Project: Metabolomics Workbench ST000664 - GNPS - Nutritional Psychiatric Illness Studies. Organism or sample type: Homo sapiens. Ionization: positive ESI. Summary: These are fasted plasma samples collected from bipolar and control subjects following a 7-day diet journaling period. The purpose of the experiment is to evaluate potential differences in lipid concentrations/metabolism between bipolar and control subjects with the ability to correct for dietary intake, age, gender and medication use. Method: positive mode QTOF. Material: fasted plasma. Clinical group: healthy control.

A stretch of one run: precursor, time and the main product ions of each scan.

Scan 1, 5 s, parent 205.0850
84.995 68
85.940 5
91.052 19
96.087 14
102.965 40
102.992 10
103.001 72
118.079 61
125.060 22
130.053 17
134.094 11
136.102 6
144.994 47
145.009 41
145.051 100
147.086 77
149.015 18
187.075 7
187.108 47
187.146 20
205.082 56

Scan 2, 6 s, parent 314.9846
59.062 12
67.059 8
85.100 9
91.053 16
98.976 44
98.988 12
100.107 6
152.950 15
158.993 43
159.112 12
162.933 16
173.126 16
194.910 13
194.967 74
196.916 18
242.189 58
242.201 15
254.940 10
254.969 20
256.958 20
256.974 55
257.198 10
280.209 21
280.254 21
296.989 5
298.251 27
298.266 32
314.982 100

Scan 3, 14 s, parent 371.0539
59.060 100
116.962 46
129.053 12
195.026 85
232.974 16
268.250 35
268.943 19
292.993 22
310.992 13
328.994 24

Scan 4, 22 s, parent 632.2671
273.112 7
299.090 19
299.123 4
300.130 4
315.120 24
425.111 8
514.193 4
598.184 6
614.201 3
615.217 100

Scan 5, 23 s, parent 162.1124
57.033 11
58.064 20
59.072 8
60.081 63
85.026 58
102.088 51
103.035 100
120.961 93
145.029 5

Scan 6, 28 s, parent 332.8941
136.940 100
234.917 75
332.895 17

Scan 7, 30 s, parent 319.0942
94.931 10
112.893 4
120.964 2
136.942 22
138.938 54
176.872 5
176.889 2
176.936 5
218.943 10
220.901 5
220.943 15
234.921 2
236.916 4
258.994 3
274.910 14
319.095 100

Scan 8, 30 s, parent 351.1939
59.060 3
96.924 2
104.990 2
104.995 3
112.895 6
147.091 2
186.994 2
252.924 16
252.932 3
269.000 6
269.081 3
290.986 2
317.053 12
333.197 5
351.196 100

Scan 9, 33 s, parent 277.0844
59.063 2
71.952 1
74.931 1
81.071 1
98.975 11
112.895 6
123.080 1
149.027 1
156.935 2
157.018 13
157.046 4
158.034 2
158.989 1
172.024 2
217.023 23
217.051 1
259.212 3
260.067 1
277.084 100

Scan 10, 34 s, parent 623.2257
209.203 1
237.083 1
325.094 12
337.093 7
337.116 1
453.178 1
502.944 1
563.013 1
591.234 1
621.218 1
623.222 100

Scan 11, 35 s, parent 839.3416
425.137 36
453.168 100
839.338 10

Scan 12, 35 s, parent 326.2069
199.043 7
309.236 8
326.210 100
